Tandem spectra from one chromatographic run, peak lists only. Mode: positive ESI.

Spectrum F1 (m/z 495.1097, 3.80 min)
**major, above 50% of base peak** 267.054 285.065 301.097 303.030
**moderate, 15-50%** 151.038 197.013 215.023 305.027
**minor, below 15%** 179.003 249.044 283.086 286.067 304.036 319.106

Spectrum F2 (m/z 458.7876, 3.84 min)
**major, above 50% of base peak** 233.079
**moderate, 15-50%** 249.148 251.162
**minor, below 15%** 89.059 105.033 124.081 133.084 215.023 229.073 234.080 235.092 247.086 247.132 250.146

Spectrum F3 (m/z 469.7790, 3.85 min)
**major, above 50% of base peak** 133.086 233.078 261.111
**moderate, 15-50%** 89.059 177.112 234.081 263.127 267.059 285.065 467.226 467.261
**minor, below 15%** 155.099 247.082 277.093

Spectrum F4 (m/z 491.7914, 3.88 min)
**major, above 50% of base peak** 133.085
**moderate, 15-50%** 89.059 144.079 177.110 215.020 233.078 251.167 265.140 267.050 277.099 281.140 283.049 285.063 301.095

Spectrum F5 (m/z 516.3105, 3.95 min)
**major, above 50% of base peak** 133.087 305.137
**moderate, 15-50%** 89.057 102.067 124.081 146.094 177.112 211.170 215.024 233.076 277.100 307.149 513.274 513.773

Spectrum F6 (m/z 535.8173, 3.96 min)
**major, above 50% of base peak** 89.059 133.085 177.112
**moderate, 15-50%** 131.067 144.077 166.089 181.049 188.102 221.138 251.081 277.101 285.066 323.189 325.203

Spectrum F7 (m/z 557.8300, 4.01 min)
**major, above 50% of base peak** 133.085
**moderate, 15-50%** 89.059 124.078 144.079 177.114 247.092 277.102 347.181 349.172 349.197 351.177
**minor, below 15%** 102.068 155.102 241.077

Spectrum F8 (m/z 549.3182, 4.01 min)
**major, above 50% of base peak** 337.104
**moderate, 15-50%** 338.108
**minor, below 15%** 89.058 133.085 166.092 177.113 181.048 233.080 321.166 325.201 339.110 365.139 547.256 549.313

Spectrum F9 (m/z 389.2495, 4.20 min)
**major, above 50% of base peak** 389.251
**minor, below 15%** 111.043 129.075 151.076 215.020 217.082 235.092 248.081 249.093 251.078 277.081 337.106

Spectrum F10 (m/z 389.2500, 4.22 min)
**major, above 50% of base peak** 389.251
**minor, below 15%** 191.079 217.081 235.093 305.082 333.171 387.234

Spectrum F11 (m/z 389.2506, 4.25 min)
**major, above 50% of base peak** 389.250
**moderate, 15-50%** 387.231
**minor, below 15%** 105.033 133.100 149.057 181.050 333.163

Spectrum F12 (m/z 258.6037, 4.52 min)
**major, above 50% of base peak** 105.033
**moderate, 15-50%** 163.075 179.001 197.012 215.023
**minor, below 15%** 95.049 106.036 151.028 160.991 164.080 211.026 216.027 229.041 233.035

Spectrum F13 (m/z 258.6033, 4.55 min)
**major, above 50% of base peak** 105.033
**moderate, 15-50%** 163.075 197.012 215.023
**minor, below 15%** 95.048 106.037 151.027 160.990 164.080 179.001 198.016 211.027 216.028 233.034

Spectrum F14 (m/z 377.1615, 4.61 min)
**major, above 50% of base peak** 215.023 258.102
**moderate, 15-50%** 105.033 179.001 197.013 197.083 295.086 313.095
**minor, below 15%** 145.069 160.992 191.060 206.088 209.070 277.076

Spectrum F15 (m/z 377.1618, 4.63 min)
**major, above 50% of base peak** 215.023 258.102
**moderate, 15-50%** 105.034 179.002 197.012 197.084 295.085 313.096
**minor, below 15%** 145.070 160.991 191.059 206.088 209.069 277.075

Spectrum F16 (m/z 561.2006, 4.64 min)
**major, above 50% of base peak** 323.081 341.091
**moderate, 15-50%** 197.013 215.023 261.110 295.085 313.096 324.085
**minor, below 15%** 179.002 255.055 277.076 296.092 314.098 342.094

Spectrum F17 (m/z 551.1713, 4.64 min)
**major, above 50% of base peak** 295.086 313.096 331.061
**moderate, 15-50%** 179.002 197.013 215.023 313.053 333.061
**minor, below 15%** 255.055 277.076 296.090 314.099 332.066 515.197

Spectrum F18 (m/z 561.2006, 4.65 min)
**major, above 50% of base peak** 313.096 323.080 341.092
**moderate, 15-50%** 197.012 215.023 261.110 295.085 324.086 342.097
**minor, below 15%** 179.002 277.079 296.087 314.098 321.165

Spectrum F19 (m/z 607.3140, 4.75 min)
**major, above 50% of base peak** 369.195 387.205
**moderate, 15-50%** 261.110 366.138 388.209
**minor, below 15%** 229.076 247.086 287.117 351.185 365.135 367.166 370.201 605.375 607.310

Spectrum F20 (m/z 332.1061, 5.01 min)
**major, above 50% of base peak** 149.059
**moderate, 15-50%** 105.032 140.014 177.026
**minor, below 15%** 93.069 95.051 106.038 107.085 150.063 215.023 293.217

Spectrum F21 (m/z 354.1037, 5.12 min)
**major, above 50% of base peak** 215.022 354.102
**moderate, 15-50%** 105.033 135.038 166.954 167.106 178.998 351.217

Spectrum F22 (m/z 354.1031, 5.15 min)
**major, above 50% of base peak** 215.023 267.124 354.099
**moderate, 15-50%** 197.010 351.214

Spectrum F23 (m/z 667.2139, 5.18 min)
**major, above 50% of base peak** 337.104 353.099
**moderate, 15-50%** 354.101
**minor, below 15%** 338.109 351.217 353.044 353.222 622.035 665.406

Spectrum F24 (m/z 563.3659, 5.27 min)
**major, above 50% of base peak** 353.097 561.339
**moderate, 15-50%** 233.077
**minor, below 15%** 125.088 261.107 321.170 335.180 337.103 351.183 354.102 363.213 369.187 447.270 505.309

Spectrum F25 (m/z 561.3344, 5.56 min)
**major, above 50% of base peak** 561.338
**moderate, 15-50%** 125.096 261.108 349.167 369.192 371.213 373.226 383.296 447.271 559.326
**minor, below 15%** 227.123 307.092 319.188 355.207

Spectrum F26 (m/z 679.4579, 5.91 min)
**major, above 50% of base peak** 679.458
**moderate, 15-50%** 365.137
**minor, below 15%** 245.049 301.073 335.219 337.105 349.148 363.122 366.140 367.172 367.208 369.183 381.135 677.418

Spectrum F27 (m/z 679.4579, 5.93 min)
**major, above 50% of base peak** 679.460
**moderate, 15-50%** 365.137
**minor, below 15%** 335.223 337.105 338.104 363.117 365.235 366.138 367.163 369.169 369.196 381.131 677.389 677.434

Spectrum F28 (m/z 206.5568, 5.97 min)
**major, above 50% of base peak** 105.033 179.002 197.011
**moderate, 15-50%** 95.049 150.985 160.992
**minor, below 15%** 77.038 106.038 117.001 168.997

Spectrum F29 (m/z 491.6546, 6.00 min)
**major, above 50% of base peak** 149.060 334.096
**moderate, 15-50%** 105.033 475.106
**minor, below 15%** 150.063 179.002 197.012 215.023 267.055 285.065 335.099 371.081 389.091 476.110

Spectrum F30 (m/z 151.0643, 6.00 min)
**major, above 50% of base peak** 105.035
**moderate, 15-50%** 77.038 95.048 106.038 149.059
**minor, below 15%** 78.041 96.052

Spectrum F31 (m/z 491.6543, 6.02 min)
**major, above 50% of base peak** 149.060 334.096
**moderate, 15-50%** 105.033 475.106
**minor, below 15%** 150.063 197.013 215.023 267.054 285.065 335.099 345.065 371.081 389.091 476.109

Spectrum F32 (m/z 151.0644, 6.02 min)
**major, above 50% of base peak** 105.035
**moderate, 15-50%** 77.038 95.048 106.038 149.059
**minor, below 15%** 96.052

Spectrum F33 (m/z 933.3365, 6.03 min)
**major, above 50% of base peak** 619.224
**moderate, 15-50%** 620.227
**minor, below 15%** 469.047 621.227 622.224 637.233 638.236

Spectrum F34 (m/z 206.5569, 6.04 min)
**major, above 50% of base peak** 105.034 179.001 197.012
**minor, below 15%** 77.038 95.047 132.972 149.984 160.993 168.994 180.011

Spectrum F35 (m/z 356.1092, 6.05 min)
**major, above 50% of base peak** 149.060
**moderate, 15-50%** 105.033 215.021
**minor, below 15%** 106.036 119.049 150.063 179.001 197.012 216.022 267.056 285.068 311.079

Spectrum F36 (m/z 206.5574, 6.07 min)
**major, above 50% of base peak** 105.034 179.002 197.012
**moderate, 15-50%** 77.038 95.048 150.985 160.990

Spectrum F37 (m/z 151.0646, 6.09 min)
**major, above 50% of base peak** 105.035
**moderate, 15-50%** 77.038 95.049 106.038 149.059
**minor, below 15%** 96.052

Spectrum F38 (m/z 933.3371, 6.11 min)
**major, above 50% of base peak** 619.223
**moderate, 15-50%** 620.226
**minor, below 15%** 373.225 469.047 621.224 622.228 637.233 638.235 669.328

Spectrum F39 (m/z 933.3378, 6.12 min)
**major, above 50% of base peak** 619.223
**moderate, 15-50%** 620.227
**minor, below 15%** 469.047 621.225 622.227 637.233 638.234

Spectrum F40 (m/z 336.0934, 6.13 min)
**major, above 50% of base peak** 105.033 149.059 197.012 215.023
**moderate, 15-50%** 150.063 179.002
**minor, below 15%** 95.048 106.036 151.066 160.991 216.027 233.033 267.054 285.064

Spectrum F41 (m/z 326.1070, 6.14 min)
**major, above 50% of base peak** 105.033 149.059
**moderate, 15-50%** 199.045
**minor, below 15%** 106.036 109.102 150.064 163.029 181.035 200.046 207.052 225.062 226.067 269.085

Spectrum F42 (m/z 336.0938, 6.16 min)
**major, above 50% of base peak** 105.033 149.059 197.012 215.023
**moderate, 15-50%** 150.062 179.002
**minor, below 15%** 95.049 106.036 151.064 160.991 198.017 216.026 267.054 285.065

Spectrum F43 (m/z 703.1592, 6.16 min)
**major, above 50% of base peak** 407.056
**moderate, 15-50%** 389.046 408.059 409.055
**minor, below 15%** 149.060 197.012 267.056 285.065 337.106 371.078 390.048 391.041 393.258 410.060

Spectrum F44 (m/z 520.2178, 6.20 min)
**major, above 50% of base peak** 149.059 184.073
**minor, below 15%** 99.045 105.034 150.062 185.076 193.084 333.096 337.124 337.280 502.328 517.312 517.382 518.386

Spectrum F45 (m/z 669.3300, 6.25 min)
**major, above 50% of base peak** 337.105
**moderate, 15-50%** 338.109 373.226
**minor, below 15%** 233.076 247.087 339.112 353.094 353.198 355.216 371.214 374.229 391.239 667.357 669.327

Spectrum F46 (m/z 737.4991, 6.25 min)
**major, above 50% of base peak** 737.501
**minor, below 15%** 227.128 267.073 337.105 365.133 423.211 614.273 674.302 734.311 735.309 735.411 735.476

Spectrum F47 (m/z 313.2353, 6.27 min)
**major, above 50% of base peak** 149.059
**moderate, 15-50%** 105.033
**minor, below 15%** 106.038 150.063 249.066 293.213 313.235

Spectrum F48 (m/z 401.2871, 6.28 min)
**major, above 50% of base peak** 401.287
**minor, below 15%** 105.035 115.962 149.060 179.001 197.013 215.018 285.066

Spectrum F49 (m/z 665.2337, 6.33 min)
**major, above 50% of base peak** 337.104 351.120
**moderate, 15-50%** 338.108 352.123
**minor, below 15%** 339.113 353.126 373.226

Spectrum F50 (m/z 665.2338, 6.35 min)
**major, above 50% of base peak** 337.105 351.120
**moderate, 15-50%** 352.123
**minor, below 15%** 338.108 339.108 353.128

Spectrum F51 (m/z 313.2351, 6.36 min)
**major, above 50% of base peak** 149.059
**moderate, 15-50%** 105.032
**minor, below 15%** 95.048 106.037 150.063 293.212 313.233

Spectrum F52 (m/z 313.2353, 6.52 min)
**major, above 50% of base peak** 149.060
**moderate, 15-50%** 105.033 313.236
**minor, below 15%** 150.059

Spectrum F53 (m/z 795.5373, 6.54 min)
**major, above 50% of base peak** 795.540
**minor, below 15%** 337.101 792.406 792.464 793.465

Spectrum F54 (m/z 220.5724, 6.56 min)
**major, above 50% of base peak** 105.033 197.013 215.023
**moderate, 15-50%** 95.050 150.985 160.993 179.002
**minor, below 15%** 77.039 106.036 148.990 168.995 198.014 212.993 216.028

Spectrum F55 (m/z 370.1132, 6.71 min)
**major, above 50% of base peak** 105.033
**moderate, 15-50%** 163.075
**minor, below 15%** 95.049 106.036 150.983 164.078 181.017 209.026 237.006 253.015 293.030 317.009 357.041 368.140

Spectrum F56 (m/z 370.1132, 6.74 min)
**major, above 50% of base peak** 105.033
**moderate, 15-50%** 163.075
**minor, below 15%** 95.048 106.037 150.985 164.078 209.023 212.988 253.015 293.030 295.034

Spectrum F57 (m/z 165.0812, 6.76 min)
**major, above 50% of base peak** 105.034
**moderate, 15-50%** 77.038 95.049
**minor, below 15%** 96.051 106.037

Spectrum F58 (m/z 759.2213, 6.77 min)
**major, above 50% of base peak** 435.087
**moderate, 15-50%** 399.111 417.077 436.091 437.085
**minor, below 15%** 163.076 313.052 319.050 381.101 400.117 418.083 419.072 421.233 438.086

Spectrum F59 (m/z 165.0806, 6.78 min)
**major, above 50% of base peak** 105.035
**moderate, 15-50%** 77.038 95.048
**minor, below 15%** 96.052 106.037

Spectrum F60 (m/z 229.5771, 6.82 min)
**major, above 50% of base peak** 215.022
**moderate, 15-50%** 105.033 179.001 197.012
**minor, below 15%** 95.048 160.991 198.014 216.028

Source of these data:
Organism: Homo sapiens
Acquired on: maXis
Preparation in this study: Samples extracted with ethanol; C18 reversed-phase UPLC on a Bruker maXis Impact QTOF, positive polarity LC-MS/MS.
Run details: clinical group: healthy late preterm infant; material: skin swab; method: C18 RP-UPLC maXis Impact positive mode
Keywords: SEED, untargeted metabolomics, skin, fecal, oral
